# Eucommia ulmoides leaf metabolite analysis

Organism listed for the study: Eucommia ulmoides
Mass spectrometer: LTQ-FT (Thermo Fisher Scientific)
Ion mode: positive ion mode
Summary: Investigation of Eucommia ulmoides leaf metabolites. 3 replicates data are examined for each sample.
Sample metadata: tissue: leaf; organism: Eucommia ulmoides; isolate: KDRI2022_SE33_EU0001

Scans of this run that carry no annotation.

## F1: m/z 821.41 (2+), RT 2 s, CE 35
m/z 478.17   19 / 668.26   41 / 677.17   27 / 682.46   73 / 691.07   21 / 701.95   22 / 724.83   22 / 733.62   31 / 738.87   28 / 799.14   23 / 803.79   23 / 804.54   48 / 812.74   100 / 1133.48   29 / 1169.53   39 / 1226.54   44 / 1246.57   42 / 1247.55   23.

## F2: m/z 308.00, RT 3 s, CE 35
m/z 175.00   9 / 180.12   3 / 202.05   32 / 208.09   9 / 209.14   9 / 223.00   4 / 244.01   88 / 245.12   9 / 266.02   46 / 280.04   100 / 290.16   3.

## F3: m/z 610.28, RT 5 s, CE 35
m/z 195.07   15 / 196.19   4 / 224.12   3 / 236.21   7 / 365.24   11 / 366.31   8 / 368.21   8 / 369.28   5 / 397.25   78 / 398.25   50 / 436.18   13 / 437.26   9 / 448.23   100 / 449.30   67 / 577.32   14 / 578.27   17 / 592.24   4 / 593.31   3.

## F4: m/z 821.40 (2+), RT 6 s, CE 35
m/z 478.33   21 / 577.38   19 / 668.32   30 / 668.95   21 / 682.47   82 / 690.91   18 / 733.64   24 / 738.79   40 / 739.46   20 / 799.15   26 / 804.19   39 / 812.69   100 / 1133.59   34 / 1169.46   39 / 1170.52   22 / 1226.45   38 / 1227.52   20 / 1246.64   32.

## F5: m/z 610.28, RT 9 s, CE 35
m/z 195.11   18 / 196.17   6 / 236.22   10 / 237.22   4 / 365.24   9 / 366.21   11 / 368.10   12 / 369.21   9 / 397.25   72 / 398.32   79 / 436.25   14 / 437.27   11 / 448.20   100 / 449.23   93 / 577.29   10 / 578.31   23 / 592.41   6 / 593.36   6.

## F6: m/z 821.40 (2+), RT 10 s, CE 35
m/z 478.25   30 / 648.56   22 / 668.51   59 / 682.21   66 / 682.89   25 / 690.99   25 / 725.07   28 / 733.44   23 / 738.97   38 / 799.13   32 / 804.47   74 / 812.70   100 / 1133.54   36 / 1134.60   22 / 1169.52   47 / 1226.51   47 / 1227.53   25 / 1246.55   42.

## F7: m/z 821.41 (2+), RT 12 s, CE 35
m/z 478.22   19 / 648.41   18 / 668.23   26 / 668.89   23 / 677.04   20 / 682.52   59 / 733.61   25 / 739.07   42 / 799.09   28 / 804.18   44 / 812.78   100 / 1133.53   29 / 1169.50   36 / 1170.48   18 / 1226.53   44 / 1227.55   22 / 1246.58   36 / 1247.68   20.

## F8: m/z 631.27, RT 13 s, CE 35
m/z 335.18   5 / 365.33   5 / 387.22   5 / 403.41   2 / 419.23   3 / 567.25   8 / 599.25   100.

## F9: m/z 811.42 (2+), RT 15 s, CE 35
m/z 666.20   16 / 680.22   54 / 681.14   11 / 723.14   18 / 736.71   100 / 737.48   27 / 788.26   17 / 788.98   10 / 793.28   5 / 794.05   8 / 801.84   5 / 1065.46   6 / 1066.48   7 / 1164.53   13 / 1165.55   14 / 1166.52   6 / 1221.58   5 / 1222.51   6.

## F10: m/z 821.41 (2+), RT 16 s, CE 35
m/z 478.27   22 / 648.26   20 / 668.32   39 / 669.06   21 / 677.07   31 / 682.45   100 / 724.99   28 / 738.81   38 / 799.22   27 / 804.12   59 / 812.45   47 / 813.12   56 / 1133.46   46 / 1169.55   34 / 1226.48   46 / 1227.50   23 / 1246.65   42 / 1247.76   23.

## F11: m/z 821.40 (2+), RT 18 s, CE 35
m/z 478.38   21 / 668.47   47 / 682.53   43 / 690.93   16 / 724.85   19 / 733.61   19 / 738.80   27 / 799.11   27 / 803.97   23 / 804.65   34 / 812.84   100 / 1133.54   29 / 1169.45   32 / 1170.59   17 / 1226.50   26 / 1227.49   20 / 1246.55   30 / 1247.55   16.

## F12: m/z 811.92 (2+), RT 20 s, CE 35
m/z 666.21   10 / 666.97   10 / 680.26   39 / 680.98   44 / 722.80   10 / 723.58   13 / 728.58   10 / 736.74   59 / 737.55   100 / 788.91   27 / 793.78   7 / 802.43   9 / 1065.59   6 / 1066.64   8 / 1164.46   8 / 1165.51   16 / 1166.50   16 / 1222.64   9.

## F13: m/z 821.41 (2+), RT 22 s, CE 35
m/z 478.32   24 / 668.43   51 / 676.84   30 / 682.42   84 / 733.62   23 / 738.84   42 / 799.24   44 / 803.79   33 / 804.62   73 / 812.75   100 / 813.50   35 / 962.51   25 / 1133.51   43 / 1169.52   64 / 1170.51   24 / 1226.45   68 / 1227.53   24 / 1246.59   41.

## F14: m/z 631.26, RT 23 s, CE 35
m/z 335.23   4 / 365.27   6 / 387.22   5 / 419.21   3 / 567.23   6 / 599.25   100.

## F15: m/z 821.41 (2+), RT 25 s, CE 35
m/z 668.46   42 / 677.07   23 / 682.38   65 / 683.01   17 / 690.74   25 / 725.04   19 / 733.63   19 / 738.89   27 / 747.56   17 / 804.12   60 / 812.73   100 / 1133.46   34 / 1169.48   38 / 1170.59   18 / 1226.45   45 / 1227.52   21 / 1246.57   35 / 1247.66   18.

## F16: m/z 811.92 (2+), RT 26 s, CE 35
m/z 667.06   10 / 680.17   30 / 680.94   55 / 722.74   9 / 723.62   22 / 728.68   8 / 736.67   36 / 737.36   100 / 738.14   25 / 789.02   32 / 794.22   13 / 1066.57   7 / 1067.57   7 / 1164.56   7 / 1165.56   14 / 1166.59   17 / 1222.65   8 / 1223.63   8.

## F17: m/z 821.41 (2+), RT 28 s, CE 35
m/z 478.20   28 / 668.25   41 / 668.91   31 / 676.81   31 / 682.53   100 / 725.08   42 / 733.59   45 / 739.00   50 / 804.33   91 / 812.65   96 / 962.37   21 / 1133.51   52 / 1169.48   44 / 1170.41   30 / 1226.46   55 / 1227.54   28 / 1246.57   51 / 1247.50   35.

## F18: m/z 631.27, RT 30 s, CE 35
m/z 335.04   4 / 365.25   7 / 387.25   7 / 419.22   3 / 567.26   5 / 599.31   100.

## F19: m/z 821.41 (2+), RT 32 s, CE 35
m/z 478.26   23 / 668.55   67 / 677.18   23 / 682.22   62 / 682.92   28 / 725.10   19 / 733.53   22 / 739.00   33 / 798.88   23 / 804.12   53 / 804.90   23 / 812.69   100 / 1133.50   32 / 1169.45   43 / 1170.58   25 / 1226.46   43 / 1227.53   28 / 1246.60   48.

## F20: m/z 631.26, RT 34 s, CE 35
m/z 365.19   4 / 387.17   6 / 419.18   4 / 567.17   7 / 599.36   100.

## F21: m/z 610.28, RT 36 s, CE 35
m/z 195.08   14 / 196.15   3 / 224.11   3 / 236.18   6 / 365.25   10 / 366.27   8 / 368.23   11 / 369.28   4 / 397.24   75 / 398.25   45 / 436.15   12 / 437.19   6 / 448.23   100 / 449.22   56 / 577.30   14 / 578.35   15 / 592.28   4 / 593.34   3.

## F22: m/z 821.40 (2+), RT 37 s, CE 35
m/z 577.30   25 / 668.50   66 / 677.16   39 / 682.30   61 / 682.92   45 / 725.13   39 / 733.46   25 / 739.02   52 / 804.11   72 / 804.97   37 / 812.73   100 / 962.54   28 / 1133.40   42 / 1134.59   24 / 1169.57   76 / 1226.58   55 / 1227.54   29 / 1246.65   52.

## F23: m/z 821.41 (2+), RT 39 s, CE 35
m/z 478.32   25 / 648.43   20 / 668.52   68 / 682.32   60 / 725.13   34 / 733.55   31 / 739.09   51 / 799.21   29 / 804.21   53 / 804.94   24 / 812.65   100 / 1070.54   20 / 1133.54   30 / 1169.42   37 / 1226.51   43 / 1227.67   27 / 1246.58   33 / 1247.57   20.

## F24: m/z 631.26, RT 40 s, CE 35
m/z 333.24   2 / 365.24   5 / 387.24   8 / 419.25   3 / 567.29   6 / 599.32   100.

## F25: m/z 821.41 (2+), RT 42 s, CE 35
m/z 668.32   70 / 668.99   39 / 682.30   100 / 724.90   47 / 733.43   46 / 738.83   55 / 799.15   67 / 804.24   75 / 804.92   41 / 812.56   71 / 813.25   98 / 1070.41   41 / 1133.50   55 / 1169.43   82 / 1170.46   42 / 1226.52   96 / 1227.58   44 / 1246.65   64.

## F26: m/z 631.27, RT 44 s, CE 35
m/z 335.17   3 / 365.15   8 / 387.30   6 / 419.21   2 / 567.28   7 / 599.25   100.

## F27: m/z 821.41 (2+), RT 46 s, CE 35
m/z 478.21   21 / 648.41   21 / 668.23   35 / 669.01   21 / 682.53   92 / 725.16   22 / 733.55   28 / 738.90   34 / 799.19   30 / 803.79   27 / 804.44   50 / 812.66   100 / 813.53   26 / 1133.42   25 / 1169.44   41 / 1226.56   40 / 1227.62   29 / 1246.62   28.

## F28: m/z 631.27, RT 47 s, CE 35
m/z 335.20   2 / 365.28   6 / 387.25   6 / 419.28   3 / 567.24   7 / 599.23   100.

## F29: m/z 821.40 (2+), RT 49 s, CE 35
m/z 478.30   23 / 648.48   24 / 668.20   30 / 668.99   21 / 677.19   32 / 682.32   51 / 682.92   31 / 691.21   28 / 738.96   50 / 799.00   26 / 804.22   62 / 812.65   100 / 1133.53   30 / 1134.52   28 / 1169.52   42 / 1170.63   23 / 1226.59   48 / 1246.67   51.

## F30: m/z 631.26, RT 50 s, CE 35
m/z 335.16   3 / 365.33   4 / 387.27   5 / 419.15   3 / 567.32   6 / 599.34   100.

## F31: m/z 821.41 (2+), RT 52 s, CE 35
m/z 478.22   30 / 668.23   34 / 668.93   25 / 677.13   44 / 682.53   77 / 691.02   30 / 725.05   31 / 733.38   28 / 739.07   46 / 798.92   26 / 804.13   72 / 812.67   100 / 1133.58   41 / 1169.53   45 / 1170.69   22 / 1226.41   55 / 1227.45   27 / 1246.56   45.

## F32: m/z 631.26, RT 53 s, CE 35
m/z 335.20   2 / 365.36   4 / 387.22   4 / 419.18   2 / 567.24   9 / 599.25   100.

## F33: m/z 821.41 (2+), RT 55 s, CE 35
m/z 668.46   53 / 676.87   28 / 682.28   47 / 691.10   37 / 702.20   25 / 725.09   31 / 733.70   38 / 738.85   44 / 799.40   34 / 804.22   73 / 804.89   23 / 812.82   100 / 1070.46   23 / 1133.54   35 / 1169.47   45 / 1226.50   56 / 1227.56   32 / 1246.61   49.

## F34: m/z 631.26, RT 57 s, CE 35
m/z 335.13   3 / 365.24   6 / 387.24   6 / 419.24   2 / 567.10   5 / 599.25   100.

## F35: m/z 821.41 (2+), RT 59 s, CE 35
m/z 478.27   26 / 648.44   24 / 668.39   67 / 676.79   29 / 682.50   76 / 702.14   23 / 725.06   31 / 733.58   31 / 739.10   49 / 799.13   32 / 804.27   65 / 812.72   100 / 1133.54   47 / 1169.52   53 / 1226.48   46 / 1227.53   30 / 1246.57   47 / 1247.66   24.

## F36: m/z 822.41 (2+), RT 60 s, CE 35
m/z 668.80   36 / 677.61   23 / 683.00   47 / 691.08   16 / 725.40   18 / 739.17   26 / 747.79   17 / 799.34   19 / 804.64   34 / 805.46   17 / 813.08   100 / 813.98   17 / 1134.51   21 / 1169.54   21 / 1170.52   27 / 1226.58   19 / 1227.55   27 / 1247.68   28.

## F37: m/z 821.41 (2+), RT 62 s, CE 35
m/z 478.31   23 / 668.56   60 / 676.71   23 / 682.40   76 / 725.15   28 / 733.39   22 / 739.04   44 / 799.00   25 / 804.13   58 / 804.90   31 / 812.68   100 / 962.54   20 / 1133.51   39 / 1169.50   45 / 1226.52   55 / 1227.66   21 / 1246.61   49 / 1247.77   21.

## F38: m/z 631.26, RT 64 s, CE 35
m/z 335.18   3 / 365.32   5 / 387.25   7 / 419.24   3 / 567.33   5 / 599.25   100.

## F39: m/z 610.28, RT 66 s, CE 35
m/z 174.16   2 / 195.10   13 / 224.21   2 / 236.25   7 / 365.21   10 / 366.22   6 / 368.22   10 / 369.22   3 / 397.25   74 / 398.28   31 / 434.23   3 / 436.14   15 / 437.24   5 / 448.24   100 / 449.24   40 / 577.30   16 / 578.33   11 / 592.19   4.

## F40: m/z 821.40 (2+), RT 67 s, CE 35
m/z 396.35   19 / 478.34   22 / 668.29   45 / 682.53   86 / 690.93   22 / 725.20   24 / 733.66   29 / 739.16   49 / 804.16   62 / 812.69   100 / 813.47   18 / 962.54   19 / 1133.54   36 / 1169.48   38 / 1226.45   41 / 1227.56   23 / 1246.58   40 / 1247.57   17.

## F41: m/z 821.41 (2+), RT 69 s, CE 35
m/z 668.48   56 / 677.10   27 / 682.48   75 / 690.89   20 / 725.00   27 / 733.62   27 / 738.91   26 / 799.34   28 / 804.16   59 / 804.92   19 / 812.65   100 / 813.43   24 / 1133.53   33 / 1169.40   39 / 1170.45   22 / 1226.56   48 / 1227.52   20 / 1246.52   41.

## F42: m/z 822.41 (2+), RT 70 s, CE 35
m/z 478.30   20 / 668.70   46 / 677.39   17 / 682.60   57 / 691.14   24 / 702.22   17 / 725.27   17 / 733.87   25 / 739.38   49 / 799.43   30 / 804.73   50 / 812.81   55 / 813.58   100 / 1134.54   25 / 1169.40   17 / 1170.42   33 / 1227.43   33 / 1247.66   24.

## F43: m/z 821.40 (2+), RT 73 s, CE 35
m/z 648.43   19 / 668.19   35 / 668.83   19 / 677.11   21 / 682.45   100 / 730.24   17 / 733.73   34 / 739.02   48 / 798.87   22 / 804.51   44 / 812.71   90 / 1133.51   35 / 1134.39   19 / 1169.50   44 / 1170.58   18 / 1226.52   55 / 1227.49   23 / 1246.56   40.

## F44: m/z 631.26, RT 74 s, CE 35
m/z 335.18   3 / 365.28   6 / 387.12   8 / 419.23   3 / 567.30   7 / 599.29   100.

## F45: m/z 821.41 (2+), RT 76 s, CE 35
m/z 660.20   19 / 668.54   58 / 676.87   19 / 682.25   43 / 682.88   36 / 691.09   20 / 702.04   18 / 733.73   19 / 738.85   27 / 739.47   20 / 799.13   29 / 804.24   54 / 812.71   100 / 1133.51   33 / 1169.50   34 / 1226.48   36 / 1227.45   25 / 1246.57   41.

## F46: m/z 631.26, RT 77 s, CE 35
m/z 335.19   4 / 365.35   5 / 387.32   5 / 419.24   3 / 567.18   6 / 599.25   100.

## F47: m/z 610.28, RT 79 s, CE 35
m/z 195.17   15 / 196.16   3 / 224.10   3 / 236.14   7 / 365.25   11 / 366.21   8 / 368.20   8 / 369.26   5 / 397.24   74 / 398.28   43 / 434.19   3 / 436.24   13 / 437.27   7 / 448.24   100 / 449.25   58 / 577.29   15 / 578.36   16 / 592.30   4.

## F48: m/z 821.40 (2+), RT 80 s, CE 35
m/z 478.28   23 / 648.37   28 / 668.55   61 / 676.87   27 / 682.47   100 / 724.89   28 / 738.71   26 / 739.44   32 / 799.26   42 / 804.53   39 / 812.69   96 / 813.58   28 / 1133.58   49 / 1169.44   43 / 1226.50   64 / 1227.62   32 / 1246.63   51 / 1247.69   27.

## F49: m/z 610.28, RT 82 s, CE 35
m/z 174.07   3 / 195.06   15 / 196.15   2 / 236.21   7 / 365.23   11 / 366.23   6 / 368.25   9 / 369.28   4 / 397.23   72 / 398.25   36 / 434.28   4 / 436.12   14 / 437.17   6 / 448.21   100 / 449.24   48 / 577.26   16 / 578.32   13 / 592.29   4.

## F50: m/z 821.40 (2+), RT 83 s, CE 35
m/z 478.31   29 / 648.31   25 / 668.58   86 / 682.37   74 / 702.13   24 / 725.02   26 / 739.01   56 / 799.19   38 / 803.82   36 / 804.57   53 / 812.70   100 / 1133.56   47 / 1169.45   50 / 1170.51   28 / 1226.51   60 / 1227.54   37 / 1246.56   53 / 1247.68   28.

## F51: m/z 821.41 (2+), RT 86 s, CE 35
m/z 478.33   37 / 668.54   99 / 677.16   47 / 682.57   95 / 725.09   52 / 733.64   51 / 739.11   55 / 799.12   33 / 804.11   100 / 812.44   65 / 813.09   94 / 1133.56   57 / 1169.47   55 / 1170.45   33 / 1226.54   59 / 1227.63   45 / 1246.55   62 / 1247.56   31.

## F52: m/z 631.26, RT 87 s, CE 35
m/z 333.29   2 / 335.13   3 / 365.25   9 / 387.16   7 / 419.21   3 / 567.13   7 / 599.24   100.

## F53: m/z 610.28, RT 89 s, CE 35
m/z 174.10   3 / 195.07   14 / 224.11   3 / 236.10   8 / 365.21   10 / 366.25   8 / 368.19   9 / 369.25   5 / 397.25   75 / 398.23   46 / 434.26   3 / 436.22   14 / 437.18   7 / 448.24   100 / 449.22   60 / 577.31   15 / 578.29   16 / 592.28   4.

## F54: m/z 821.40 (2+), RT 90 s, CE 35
m/z 478.23   18 / 668.27   35 / 668.96   28 / 677.11   33 / 682.56   74 / 690.80   22 / 725.06   26 / 738.93   37 / 798.76   21 / 804.23   35 / 812.65   100 / 1133.54   30 / 1169.46   33 / 1170.41   17 / 1226.49   31 / 1227.53   28 / 1246.65   38 / 1247.72   23.

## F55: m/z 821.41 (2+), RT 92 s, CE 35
m/z 478.30   20 / 668.56   65 / 677.07   32 / 682.36   67 / 683.00   31 / 690.75   19 / 738.86   22 / 799.15   31 / 803.93   29 / 804.59   47 / 812.66   100 / 813.44   21 / 1133.61   29 / 1169.43   47 / 1226.49   53 / 1227.50   26 / 1246.59   32 / 1247.62   20.

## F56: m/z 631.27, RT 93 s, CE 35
m/z 335.19   5 / 365.18   6 / 387.25   6 / 567.18   9 / 599.33   100.

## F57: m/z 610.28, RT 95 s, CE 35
m/z 195.06   15 / 196.21   4 / 224.20   3 / 236.21   7 / 365.23   10 / 366.30   8 / 368.26   10 / 369.19   5 / 397.24   77 / 398.24   58 / 434.19   3 / 436.20   14 / 437.26   10 / 448.20   100 / 449.24   68 / 577.26   12 / 578.29   20 / 592.32   4.

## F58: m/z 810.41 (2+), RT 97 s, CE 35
m/z 308.15   2 / 666.00   13 / 680.00   52 / 722.66   15 / 727.61   5 / 736.52   100 / 788.07   17 / 793.25   6 / 994.50   5 / 1065.52   9 / 1066.53   3 / 1164.48   20 / 1165.53   9 / 1221.59   9 / 1222.68   3.

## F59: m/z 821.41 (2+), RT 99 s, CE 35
m/z 648.41   33 / 668.24   38 / 668.93   31 / 677.18   27 / 682.31   75 / 682.93   42 / 725.10   29 / 733.70   40 / 738.85   50 / 799.12   37 / 804.12   85 / 812.74   100 / 813.56   29 / 1133.58   42 / 1169.43   38 / 1226.51   63 / 1227.50   34 / 1246.61   41.

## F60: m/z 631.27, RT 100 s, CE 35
m/z 365.32   6 / 387.28   6 / 397.28   2 / 419.20   4 / 567.30   4 / 599.27   100.

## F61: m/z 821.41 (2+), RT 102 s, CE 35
m/z 478.32   18 / 659.70   18 / 668.46   55 / 677.12   17 / 682.33   49 / 682.98   18 / 701.85   17 / 725.02   30 / 738.84   33 / 799.13   32 / 804.49   42 / 812.68   100 / 1133.52   37 / 1169.46   39 / 1170.54   17 / 1226.55   42 / 1227.57   23 / 1246.53   35.

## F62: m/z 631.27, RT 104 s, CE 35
m/z 335.20   3 / 365.22   5 / 387.23   7 / 567.26   8 / 599.28   100.

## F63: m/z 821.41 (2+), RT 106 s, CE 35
m/z 668.49   58 / 677.19   21 / 682.56   85 / 690.87   26 / 702.10   22 / 725.02   28 / 739.10   35 / 799.14   24 / 804.18   56 / 804.97   24 / 812.72   100 / 1133.46   29 / 1169.50   36 / 1170.61   21 / 1226.49   52 / 1227.51   22 / 1246.56   38 / 1247.60   22.

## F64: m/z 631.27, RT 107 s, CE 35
m/z 335.13   3 / 365.08   6 / 387.28   6 / 419.25   3 / 567.19   9 / 599.24   100.

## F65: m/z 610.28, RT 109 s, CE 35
m/z 195.08   17 / 236.20   6 / 365.22   12 / 366.23   7 / 368.23   9 / 369.22   4 / 397.29   76 / 398.36   41 / 434.27   3 / 435.61   4 / 436.24   13 / 437.29   7 / 448.24   100 / 449.26   57 / 577.30   15 / 578.32   14 / 592.25   5 / 593.24   3.

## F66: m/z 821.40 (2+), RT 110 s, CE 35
m/z 478.23   27 / 648.47   30 / 668.22   35 / 668.96   27 / 682.35   77 / 683.02   42 / 725.13   31 / 733.84   37 / 738.77   39 / 798.87   35 / 804.56   51 / 812.38   55 / 813.07   100 / 1133.54   51 / 1169.45   72 / 1226.50   72 / 1227.48   32 / 1246.55   64.

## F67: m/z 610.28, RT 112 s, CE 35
m/z 174.20   3 / 195.08   15 / 196.18   3 / 224.16   2 / 236.15   6 / 365.21   10 / 366.28   9 / 368.21   9 / 369.25   5 / 397.25   71 / 398.27   44 / 436.21   15 / 437.27   6 / 448.23   100 / 449.32   56 / 577.29   14 / 578.31   16 / 592.27   4.

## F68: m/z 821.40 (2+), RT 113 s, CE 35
m/z 478.22   24 / 668.34   52 / 669.02   26 / 677.13   40 / 682.46   98 / 691.19   31 / 733.66   52 / 738.96   30 / 799.26   28 / 804.13   58 / 804.88   28 / 812.73   100 / 813.55   24 / 1133.51   38 / 1169.40   42 / 1170.56   25 / 1226.47   48 / 1246.65   47.

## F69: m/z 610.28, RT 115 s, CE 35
m/z 174.12   3 / 195.08   14 / 196.23   3 / 236.17   7 / 365.26   10 / 366.26   8 / 368.21   10 / 369.28   6 / 397.21   68 / 398.26   43 / 434.22   3 / 436.21   15 / 437.23   8 / 448.23   100 / 449.24   58 / 577.28   15 / 578.26   17 / 592.24   4.

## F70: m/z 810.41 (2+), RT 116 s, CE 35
m/z 308.20   3 / 666.03   15 / 679.99   53 / 722.59   17 / 727.70   7 / 736.52   100 / 787.85   12 / 788.53   7 / 792.92   4 / 793.60   4 / 801.52   3 / 994.42   4 / 1065.44   9 / 1066.56   2 / 1164.51   19 / 1165.52   7 / 1221.54   8 / 1222.56   3.

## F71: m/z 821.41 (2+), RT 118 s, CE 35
m/z 648.43   21 / 668.31   48 / 676.88   26 / 682.29   59 / 682.95   36 / 702.22   19 / 724.87   27 / 738.86   28 / 804.19   60 / 804.94   19 / 812.70   100 / 813.51   18 / 962.53   19 / 1070.42   24 / 1133.43   25 / 1169.47   46 / 1226.52   50 / 1246.67   53.

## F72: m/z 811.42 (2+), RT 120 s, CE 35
m/z 666.26   11 / 667.02   6 / 680.19   53 / 680.97   14 / 722.76   11 / 723.55   6 / 728.15   11 / 736.76   100 / 737.50   37 / 788.58   22 / 793.80   7 / 801.82   6 / 1065.50   5 / 1066.49   8 / 1164.52   11 / 1165.52   18 / 1166.59   6 / 1222.55   8.

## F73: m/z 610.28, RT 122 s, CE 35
m/z 195.07   14 / 196.06   3 / 236.21   7 / 365.22   10 / 366.24   7 / 368.23   10 / 369.26   4 / 397.22   72 / 398.23   49 / 435.45   3 / 436.23   13 / 437.28   8 / 448.22   100 / 449.24   61 / 577.26   15 / 578.27   17 / 592.28   4 / 593.34   4.

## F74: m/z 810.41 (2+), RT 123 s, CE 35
m/z 308.18   3 / 666.06   14 / 680.00   56 / 722.55   16 / 727.39   3 / 728.03   3 / 736.52   100 / 787.88   13 / 788.52   7 / 792.79   5 / 793.59   7 / 994.38   6 / 1065.48   8 / 1066.49   3 / 1164.54   19 / 1165.62   9 / 1221.52   7 / 1222.60   3.
